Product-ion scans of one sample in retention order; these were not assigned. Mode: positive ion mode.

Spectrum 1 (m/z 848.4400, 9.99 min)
* 221.943=12
* 416.270=28
* 417.321=12
* 433.154=18
* 434.339=15
* 489.211=11
* 627.549=12
* 637.519=14
* 649.590=56
* 662.284=14
* 663.612=44
* 742.639=11
* 746.389=14
* 747.508=56
* 748.557=9
* 761.600=11
* 767.351=20
* 774.414=10
* 785.324=30
* 788.345=12
* 804.408=9
* 812.589=9
* 813.362=69
* 817.363=19
* 820.259=9
* 830.282=100
* 831.313=96
* 832.458=8

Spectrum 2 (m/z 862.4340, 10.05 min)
* 602.480=7
* 606.472=9
* 651.562=21
* 659.467=11
* 663.585=14
* 677.507=49
* 695.456=7
* 721.500=7
* 732.885=6
* 761.540=6
* 764.292=6
* 768.232=8
* 771.495=13
* 775.430=9
* 784.632=8
* 802.068=8
* 806.348=6
* 809.367=10
* 816.365=14
* 817.311=9
* 818.737=24
* 821.714=6
* 826.486=10
* 827.417=58
* 832.277=7
* 844.442=100
* 845.377=65
* 846.237=6

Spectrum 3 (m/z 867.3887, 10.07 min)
* 283.033=5
* 437.173=100
* 453.231=23
* 585.542=4
* 607.613=8
* 682.635=5
* 807.510=7
* 823.368=5
* 831.568=7
* 832.341=7
* 849.287=27
* 850.387=21
* 867.395=27

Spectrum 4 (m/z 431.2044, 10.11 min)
* 119.018=33
* 135.023=100
* 279.158=10
* 281.115=6
* 297.073=65
* 413.152=24

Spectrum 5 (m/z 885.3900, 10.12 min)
* 283.012=12
* 453.174=93
* 454.147=100
* 455.165=81
* 603.617=8
* 625.524=30
* 867.395=11
* 868.393=4

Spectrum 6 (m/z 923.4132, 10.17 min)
* 299.023=10
* 323.939=12
* 451.292=6
* 453.183=7
* 493.162=6
* 495.200=6
* 627.493=10
* 645.301=6
* 649.685=9
* 663.506=38
* 747.568=9
* 748.196=6
* 772.403=7
* 773.380=43
* 789.331=9
* 792.492=6
* 860.738=9
* 865.588=6
* 870.308=11
* 877.469=11
* 879.422=19
* 887.484=7
* 888.533=17
* 891.512=14
* 894.979=8
* 905.417=100
* 906.463=7
* 914.604=14

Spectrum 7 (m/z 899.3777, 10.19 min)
* 351.064=14
* 453.160=75
* 454.030=13
* 469.192=42
* 569.601=13
* 583.123=23
* 601.364=15
* 619.220=25
* 639.531=40
* 714.580=33
* 742.940=12
* 743.746=12
* 745.259=12
* 749.566=37
* 750.275=13
* 763.618=12
* 777.420=20
* 799.569=15
* 805.274=20
* 823.521=12
* 839.365=22
* 843.368=29
* 852.770=15
* 856.488=14
* 863.960=15
* 877.027=19
* 881.503=100
* 882.426=98

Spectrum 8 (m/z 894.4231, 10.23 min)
* 282.963=8
* 413.175=6
* 415.355=9
* 453.223=9
* 511.281=6
* 569.222=11
* 572.349=6
* 584.190=6
* 612.169=23
* 634.695=8
* 709.617=11
* 758.429=6
* 760.376=18
* 800.286=12
* 803.402=13
* 809.557=6
* 834.430=10
* 836.367=8
* 838.459=16
* 841.453=12
* 848.318=10
* 850.036=11
* 851.131=18
* 859.250=52
* 876.371=100
* 877.440=83
* 878.351=6
* 882.628=10

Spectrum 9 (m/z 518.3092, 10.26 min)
* 297.089=10
* 412.187=5
* 431.232=5
* 442.254=6
* 445.216=4
* 458.180=7
* 461.146=4
* 462.216=8
* 465.173=9
* 472.168=12
* 482.274=6
* 483.226=64
* 487.427=5
* 488.283=6
* 500.330=53
* 501.174=100
* 501.950=6
* 508.603=4
* 509.592=5

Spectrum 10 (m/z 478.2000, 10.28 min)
* 119.038=71
* 120.029=38
* 121.041=10
* 132.998=7
* 223.109=4
* 251.096=17
* 252.108=12
* 253.125=15
* 267.083=7
* 268.102=6
* 269.104=7
* 279.081=8
* 280.072=11
* 281.077=13
* 297.103=5
* 298.083=5
* 299.104=6
* 357.095=8
* 358.067=15
* 413.182=5
* 415.188=31
* 430.157=9
* 431.236=5
* 432.189=100
* 443.217=5
* 459.389=6
* 460.174=35
* 461.191=36

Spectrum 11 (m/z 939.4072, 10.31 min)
* 303.146=11
* 596.475=17
* 629.266=14
* 655.208=14
* 659.213=13
* 679.653=22
* 701.455=15
* 705.407=14
* 775.216=14
* 777.526=16
* 789.292=18
* 790.299=13
* 804.318=17
* 833.146=25
* 845.583=17
* 851.685=17
* 864.585=11
* 879.428=19
* 883.570=13
* 893.297=58
* 894.409=13
* 895.432=10
* 903.313=14
* 904.656=49
* 909.512=14
* 913.883=11
* 921.525=100
* 922.607=69

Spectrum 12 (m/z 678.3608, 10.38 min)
* 184.013=17
* 493.279=44
* 643.315=10
* 660.278=27
* 661.367=100

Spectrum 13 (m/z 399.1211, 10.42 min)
* 119.036=40
* 132.977=10
* 187.091=5
* 203.130=5
* 213.036=14
* 219.072=8
* 249.088=27
* 284.127=7
* 285.124=34
* 297.124=19
* 299.103=29
* 328.180=4
* 329.150=26
* 339.147=5
* 343.195=5
* 353.207=14
* 355.184=5
* 357.108=7
* 363.173=15
* 369.182=6
* 371.134=9
* 381.201=100
* 382.208=7
* 399.126=74

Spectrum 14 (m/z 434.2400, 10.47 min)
* 323.117=24
* 416.224=11
* 417.193=100

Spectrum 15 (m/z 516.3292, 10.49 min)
* 137.968=5
* 293.166=4
* 375.247=10
* 382.139=4
* 415.175=11
* 460.179=8
* 470.293=10
* 481.199=23
* 486.311=18
* 498.256=41
* 499.214=100
* 500.097=4

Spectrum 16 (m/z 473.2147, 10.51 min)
* 119.025=66
* 323.094=6
* 337.128=11
* 339.093=4
* 353.120=7
* 379.225=5
* 385.194=6
* 399.227=12
* 409.249=5
* 413.298=10
* 415.132=8
* 416.315=10
* 417.173=14
* 427.246=38
* 429.130=6
* 431.288=4
* 435.337=6
* 437.330=11
* 438.179=7
* 441.308=4
* 443.097=8
* 445.371=6
* 453.224=11
* 455.162=100
* 456.158=30

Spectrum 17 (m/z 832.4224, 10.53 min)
* 355.128=11
* 417.335=12
* 418.268=9
* 429.149=9
* 437.182=21
* 438.197=35
* 483.250=15
* 629.651=9
* 633.726=11
* 647.443=79
* 669.209=9
* 679.529=10
* 698.556=16
* 717.261=10
* 727.534=9
* 745.559=29
* 747.638=11
* 769.212=10
* 772.391=12
* 773.761=12
* 779.369=12
* 788.408=9
* 796.774=11
* 797.439=64
* 806.468=10
* 813.768=16
* 814.411=37
* 815.496=100

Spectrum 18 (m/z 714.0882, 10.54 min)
* 93.046=6
* 135.027=5
* 135.093=6
* 211.035=6
* 233.025=15
* 300.708=6
* 342.727=6
* 376.833=6
* 393.207=6
* 467.840=6
* 503.183=6
* 503.679=5
* 590.664=6
* 616.102=16
* 633.111=6
* 697.062=100

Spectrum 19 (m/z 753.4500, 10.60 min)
* 233.166=42
* 279.142=24
* 293.264=45
* 337.913=4
* 339.186=74
* 340.264=7
* 437.196=6
* 461.275=4
* 557.383=5
* 568.469=4
* 639.457=9
* 647.375=9
* 660.307=4
* 677.356=7
* 693.484=85
* 697.390=13
* 707.309=14
* 708.306=5
* 709.482=8
* 718.451=12
* 723.400=9
* 726.080=4
* 735.337=33
* 736.399=100
* 753.458=90

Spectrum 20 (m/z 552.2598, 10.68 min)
* 96.995=8
* 119.085=6
* 120.047=96
* 138.058=100

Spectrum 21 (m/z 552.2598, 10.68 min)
* 119.992=15
* 137.960=49
* 415.194=9
* 516.208=12
* 534.224=100
* 535.239=15
* 543.549=8

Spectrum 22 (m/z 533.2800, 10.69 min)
* 119.085=100
* 120.089=55
* 121.092=10
* 133.064=11
* 134.068=6

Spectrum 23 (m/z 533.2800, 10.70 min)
* 119.009=50
* 120.015=27
* 132.986=43
* 133.976=21
* 235.088=63
* 236.080=79
* 237.083=39
* 238.088=9
* 243.033=28
* 244.040=31
* 245.053=17
* 261.034=14
* 262.064=12
* 279.064=15
* 280.116=16
* 307.042=52
* 308.072=75
* 309.066=43
* 397.160=22
* 398.177=60
* 399.171=47
* 411.164=28
* 412.147=100
* 413.162=100
* 473.234=22
* 515.254=91
* 516.277=80
* 533.284=10

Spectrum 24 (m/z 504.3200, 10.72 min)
* 415.174=26
* 419.225=4
* 430.220=6
* 458.254=9
* 459.316=7
* 468.303=4
* 469.252=28
* 486.212=19
* 487.243=100

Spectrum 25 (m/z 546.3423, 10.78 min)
* 293.152=5
* 415.206=8
* 473.253=6
* 500.292=4
* 511.251=19
* 528.253=84
* 529.290=100
* 529.968=8

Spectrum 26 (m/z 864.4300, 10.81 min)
* 396.062=15
* 415.342=10
* 433.257=16
* 492.345=14
* 547.218=10
* 575.095=12
* 588.405=9
* 624.921=11
* 653.569=75
* 654.243=13
* 679.551=52
* 693.637=14
* 703.209=14
* 728.931=13
* 733.449=21
* 738.546=14
* 745.836=15
* 748.472=17
* 750.161=14
* 757.435=25
* 763.404=24
* 801.336=10
* 811.437=16
* 829.691=12
* 832.381=10
* 836.466=12
* 846.235=81
* 847.485=100

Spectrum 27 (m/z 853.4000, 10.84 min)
* 423.315=4
* 437.155=68
* 438.182=100
* 439.161=73
* 654.571=23
* 835.462=5
* 836.435=11

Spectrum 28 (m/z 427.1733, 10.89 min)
* 132.976=19
* 247.011=17
* 259.035=12
* 277.063=100
* 409.150=21

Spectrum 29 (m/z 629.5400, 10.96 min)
* 203.121=5
* 267.265=6
* 270.241=5
* 271.245=10
* 289.231=9
* 327.233=5
* 341.257=100
* 342.254=71
* 343.242=42
* 345.229=34
* 555.446=6
* 611.289=11
* 612.227=13

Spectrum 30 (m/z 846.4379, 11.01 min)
* 397.216=9
* 415.159=100
* 432.250=79
* 647.609=5
* 661.889=8
* 681.450=4
* 737.417=5
* 790.456=8
* 811.479=14
* 827.620=6
* 828.633=4
* 829.673=6

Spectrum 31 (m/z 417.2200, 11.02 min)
* 119.085=100
* 120.088=63
* 121.092=16

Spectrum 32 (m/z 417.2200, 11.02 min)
* 119.048=100
* 120.046=69
* 121.024=21
* 126.979=8
* 127.978=4
* 133.001=5
* 278.054=5
* 279.101=9
* 295.084=4
* 296.101=19
* 297.064=25
* 399.199=5

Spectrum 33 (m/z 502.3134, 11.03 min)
* 195.179=7
* 295.201=4
* 323.138=9
* 361.313=14
* 372.065=14
* 373.211=18
* 409.114=7
* 410.434=4
* 411.229=6
* 413.246=4
* 415.229=43
* 426.363=5
* 428.276=12
* 429.200=43
* 441.880=4
* 456.246=8
* 458.306=6
* 466.321=6
* 467.325=15
* 470.184=5
* 484.176=42
* 485.241=100

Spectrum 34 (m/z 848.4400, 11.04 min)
* 221.930=29
* 415.312=23
* 416.255=25
* 417.311=16
* 432.292=23
* 433.289=17
* 434.300=8
* 454.298=9
* 584.238=8
* 588.600=7
* 627.603=19
* 629.301=10
* 649.452=67
* 663.586=21
* 667.600=8
* 715.357=10
* 735.104=8
* 747.513=100
* 748.712=9
* 750.796=9
* 757.254=8
* 788.504=8
* 804.536=8
* 812.488=8
* 813.439=32
* 823.916=10
* 830.339=41
* 831.265=43

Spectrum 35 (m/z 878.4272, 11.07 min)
* 390.189=10
* 435.172=10
* 448.712=15
* 452.149=14
* 454.196=12
* 551.274=14
* 564.289=10
* 575.622=16
* 577.523=13
* 601.539=13
* 618.879=20
* 629.519=15
* 650.526=12
* 673.368=13
* 731.247=12
* 783.102=11
* 785.291=13
* 787.425=12
* 792.417=14
* 796.802=29
* 805.359=16
* 819.693=12
* 821.385=12
* 832.908=18
* 836.261=11
* 843.440=45
* 860.483=30
* 861.643=100

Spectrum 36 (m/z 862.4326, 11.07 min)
* 208.005=20
* 277.274=11
* 385.344=10
* 434.377=9
* 448.514=12
* 534.223=14
* 538.619=22
* 549.358=9
* 651.577=82
* 655.813=17
* 677.669=100
* 726.699=13
* 728.459=15
* 733.558=14
* 760.417=12
* 768.400=18
* 773.524=14
* 775.670=27
* 776.364=10
* 802.259=17
* 806.604=9
* 809.502=11
* 816.462=15
* 819.493=11
* 827.468=98
* 833.437=13
* 844.510=26
* 845.460=36

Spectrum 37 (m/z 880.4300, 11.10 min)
* 400.807=9
* 450.378=6
* 535.381=14
* 576.443=5
* 584.285=8
* 620.512=6
* 681.591=5
* 695.592=12
* 703.334=7
* 712.252=6
* 733.435=6
* 745.076=6
* 761.407=8
* 773.295=5
* 785.963=10
* 787.148=11
* 791.518=7
* 793.466=100
* 795.315=8
* 804.341=11
* 809.413=5
* 822.289=7
* 824.363=23
* 827.474=10
* 836.474=14
* 845.475=28
* 862.397=52
* 863.348=46

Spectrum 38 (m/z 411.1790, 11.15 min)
* 111.028=10
* 133.020=100
* 243.049=29
* 261.072=32
* 277.057=9
* 393.205=14

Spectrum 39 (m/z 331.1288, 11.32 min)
* 83.067=6
* 174.980=57
* 181.012=6
* 226.977=7
* 231.016=34
* 275.032=100
* 285.114=6
* 303.149=6
* 313.144=32

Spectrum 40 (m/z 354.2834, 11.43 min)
* 103.071=100
* 175.063=78
* 337.162=45

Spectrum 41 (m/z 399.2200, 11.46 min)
* 119.032=100
* 128.962=8
* 132.999=5
* 261.051=19
* 263.068=13
* 279.078=35
* 299.171=10
* 329.096=5
* 353.174=4
* 381.182=24

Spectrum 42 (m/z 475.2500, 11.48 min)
* 132.962=10
* 133.976=5
* 363.121=12
* 416.168=16
* 419.206=100
* 457.174=15
* 458.185=56

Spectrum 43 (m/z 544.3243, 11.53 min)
* 193.183=9
* 209.047=11
* 210.148=6
* 352.075=13
* 376.273=6
* 403.200=26
* 438.267=5
* 439.253=5
* 451.195=6
* 457.232=13
* 468.341=9
* 483.500=6
* 484.357=7
* 488.203=5
* 491.352=5
* 498.281=10
* 499.225=5
* 500.363=6
* 501.345=5
* 502.201=6
* 508.266=9
* 509.282=29
* 512.307=6
* 514.309=24
* 526.237=100
* 527.245=93
* 528.115=7
* 535.531=18

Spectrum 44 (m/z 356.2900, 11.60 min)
* 91.057=14
* 103.075=22
* 104.078=9
* 269.977=7
* 285.008=39
* 286.008=100
* 338.217=11

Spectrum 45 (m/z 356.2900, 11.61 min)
* 103.053=100
* 104.058=46
* 105.062=32
* 175.063=47
* 176.085=43
* 177.082=50
* 266.124=6
* 267.996=9
* 310.268=4
* 320.270=4
* 338.250=46
* 339.229=83

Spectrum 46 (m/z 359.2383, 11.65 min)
* 239.097=5
* 271.101=11
* 277.049=5
* 285.076=21
* 299.124=7
* 303.113=21
* 313.171=10
* 315.240=5
* 317.194=5
* 321.220=30
* 323.171=10
* 327.123=5
* 331.116=10
* 341.151=100
* 342.185=12

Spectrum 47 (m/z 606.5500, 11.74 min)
* 135.016=5
* 137.088=3
* 149.134=3
* 151.131=3
* 165.077=3
* 209.059=2
* 247.172=10
* 248.162=3
* 249.156=4
* 265.191=46
* 266.195=19
* 267.195=19
* 268.204=8
* 321.223=9
* 322.220=4
* 323.327=2
* 341.272=4
* 342.348=2
* 421.140=9
* 495.222=2
* 531.527=6
* 532.494=7
* 550.602=2
* 553.247=4
* 571.245=40
* 588.280=8
* 589.266=16
* 606.541=100

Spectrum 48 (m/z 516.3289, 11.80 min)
* 119.008=7
* 279.039=4
* 280.143=4
* 337.158=4
* 373.109=26
* 414.146=5
* 443.259=12
* 460.229=10
* 470.230=9
* 481.201=12
* 498.220=19
* 499.248=100
* 507.365=6

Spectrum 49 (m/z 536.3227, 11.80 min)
* 97.064=4
* 115.075=100
* 149.044=15
* 157.085=4
* 189.094=5
* 281.050=22
* 299.060=34
* 344.975=9
* 415.035=10
* 520.916=27

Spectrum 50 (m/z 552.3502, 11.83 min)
* 265.106=65
* 266.126=71
* 311.103=10
* 312.119=11
* 523.308=8
* 535.306=23
* 536.294=100
* 536.962=5

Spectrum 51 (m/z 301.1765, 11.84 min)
* 241.104=7
* 243.077=4
* 245.055=13
* 255.118=33
* 257.116=4
* 259.064=8
* 265.127=7
* 273.139=15
* 282.170=6
* 283.128=100
* 284.083=5

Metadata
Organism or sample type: Homo sapiens
Acquired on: LTQ Orbitrap Velos
Preparation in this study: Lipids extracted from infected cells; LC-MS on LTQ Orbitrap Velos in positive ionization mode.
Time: 60 h post-infection
Treatment: icSARS-CoV delta ORF6 mutant infection
Dose: MOI 5
Strain: 2B4
Method: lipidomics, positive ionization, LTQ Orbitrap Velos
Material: cells
Study: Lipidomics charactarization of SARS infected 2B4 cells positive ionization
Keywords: proteomics
